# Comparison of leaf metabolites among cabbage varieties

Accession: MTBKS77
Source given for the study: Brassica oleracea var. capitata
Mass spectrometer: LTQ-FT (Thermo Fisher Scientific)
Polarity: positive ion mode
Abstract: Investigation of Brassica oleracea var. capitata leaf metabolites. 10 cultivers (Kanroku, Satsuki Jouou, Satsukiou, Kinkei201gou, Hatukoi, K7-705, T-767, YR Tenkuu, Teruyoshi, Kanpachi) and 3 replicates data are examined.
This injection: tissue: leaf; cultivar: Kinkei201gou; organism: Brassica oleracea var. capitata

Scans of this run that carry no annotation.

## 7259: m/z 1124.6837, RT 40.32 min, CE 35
994.623, 9 / 995.611, 6 /
1037.629, 4 / 1065.632, 100 /
1066.599, 97 / 1105.681, 24 /
1106.638, 23

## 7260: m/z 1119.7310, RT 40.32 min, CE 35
669.580, 69 / 691.249, 100 /
722.610, 73 / 763.331, 99 /
792.605, 95 / 874.597, 92 /
906.697, 58 / 963.747, 54 /
1073.640, 61 / 1101.226, 94

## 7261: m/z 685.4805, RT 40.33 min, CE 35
305.369, 35 / 317.364, 31 /
398.095, 24 / 419.417, 23 /
429.655, 25 / 515.311, 34 /
518.349, 42 / 573.486, 100 /
649.304, 22 / 667.380, 92

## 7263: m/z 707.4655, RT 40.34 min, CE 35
595.490, 100 / 613.499, 4

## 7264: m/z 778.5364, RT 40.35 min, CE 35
253.150, 20 / 500.539, 100 /
508.743, 12 / 518.274, 76 /
595.242, 15 / 596.480, 15 /
692.427, 25 / 746.529, 35 /
759.643, 62 / 760.419, 38

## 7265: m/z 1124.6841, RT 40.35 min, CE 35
994.640, 7 / 995.609, 7 /
1038.689, 4 / 1065.696, 91 /
1066.630, 100 / 1096.700, 4 /
1105.632, 19 / 1106.636, 26

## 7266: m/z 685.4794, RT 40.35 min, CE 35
347.414, 15 / 355.410, 18 /
366.011, 9 / 425.500, 21 /
455.450, 15 / 473.253, 17 /
573.498, 100 / 587.262, 55 /
605.732, 11 / 667.341, 46

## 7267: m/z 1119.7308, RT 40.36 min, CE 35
603.626, 90 / 685.473, 49 /
765.594, 75 / 766.751, 40 /
877.460, 38 / 957.562, 56 /
1023.562, 46 / 1074.684, 34 /
1091.187, 100 / 1101.661, 92

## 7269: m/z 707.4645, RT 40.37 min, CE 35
595.485, 100 / 613.466, 9 /
689.281, 5

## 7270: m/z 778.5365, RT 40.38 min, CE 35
500.206, 90 / 518.167, 100 /
518.823, 24 / 566.556, 13 /
647.622, 15 / 648.690, 23 /
665.932, 40 / 666.800, 17 /
701.644, 15 / 760.688, 12

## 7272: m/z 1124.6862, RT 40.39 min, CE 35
994.579, 4 / 995.636, 6 /
1065.663, 47 / 1066.638, 100 /
1105.812, 15 / 1106.703, 21

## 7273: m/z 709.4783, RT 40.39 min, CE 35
596.573, 24 / 597.503, 100 /
611.367, 4

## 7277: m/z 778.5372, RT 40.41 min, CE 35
356.112, 24 / 372.376, 57 /
497.410, 12 / 500.461, 100 /
518.426, 59 / 665.718, 42 /
700.218, 22 / 734.615, 17 /
759.072, 15 / 760.112, 17

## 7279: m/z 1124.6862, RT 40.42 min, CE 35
994.582, 9 / 995.603, 7 /
1038.687, 4 / 1065.677, 100 /
1066.643, 94 / 1105.664, 25 /
1106.706, 24

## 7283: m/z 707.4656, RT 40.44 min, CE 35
595.479, 100 / 613.650, 5

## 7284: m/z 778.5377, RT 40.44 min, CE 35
500.416, 100 / 516.803, 35 /
518.336, 93 / 537.162, 15 /
606.599, 16 / 665.444, 30 /
666.219, 39 / 676.093, 17 /
680.557, 16 / 702.888, 22

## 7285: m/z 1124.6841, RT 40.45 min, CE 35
995.645, 6 / 1038.629, 5 /
1065.678, 37 / 1066.628, 100 /
1096.681, 5 / 1105.770, 8 /
1106.661, 24

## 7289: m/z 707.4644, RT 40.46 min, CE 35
539.673, 6 / 595.423, 100

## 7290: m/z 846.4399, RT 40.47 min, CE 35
585.451, 20 / 701.876, 25 /
715.831, 29 / 716.610, 24 /
771.972, 100 / 814.279, 18 /
823.537, 20 / 827.690, 43 /
828.480, 60 / 829.654, 19

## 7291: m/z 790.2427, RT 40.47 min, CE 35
308.011, 33 / 375.801, 100 /
553.444, 8 / 558.674, 5 /
677.536, 5

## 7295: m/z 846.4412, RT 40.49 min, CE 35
343.206, 35 / 585.295, 39 /
683.830, 30 / 736.482, 31 /
758.251, 100 / 771.869, 98 /
772.885, 31 / 810.424, 31 /
813.807, 85 / 828.313, 62

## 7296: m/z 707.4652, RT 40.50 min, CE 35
595.515, 100 / 613.577, 6

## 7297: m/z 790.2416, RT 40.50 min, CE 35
308.019, 39 / 375.862, 100 /
771.242, 5

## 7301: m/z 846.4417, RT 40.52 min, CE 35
585.405, 51 / 609.211, 25 /
666.384, 26 / 683.014, 39 /
715.437, 81 / 736.418, 29 /
772.532, 32 / 813.600, 100 /
814.667, 44 / 827.487, 30

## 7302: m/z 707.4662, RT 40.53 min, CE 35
377.149, 4 / 521.449, 9 /
559.361, 5 / 587.505, 7 /
595.529, 100 / 613.592, 7 /
675.418, 9 / 689.400, 5

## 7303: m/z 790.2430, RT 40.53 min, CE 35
265.805, 5 / 308.045, 35 /
375.923, 100 / 553.629, 18 /
771.329, 7

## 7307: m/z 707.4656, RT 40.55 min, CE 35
539.474, 7 / 594.875, 5 /
595.490, 100 / 609.399, 6 /
613.542, 7 / 689.558, 4

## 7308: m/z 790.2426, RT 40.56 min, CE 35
308.053, 27 / 375.971, 100 /
553.679, 7 / 677.469, 5

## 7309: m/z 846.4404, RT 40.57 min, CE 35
683.841, 19 / 706.336, 19 /
715.546, 38 / 733.399, 28 /
736.638, 16 / 762.999, 20 /
771.929, 100 / 809.594, 16 /
814.144, 22 / 827.380, 30

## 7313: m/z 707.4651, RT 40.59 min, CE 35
595.550, 100
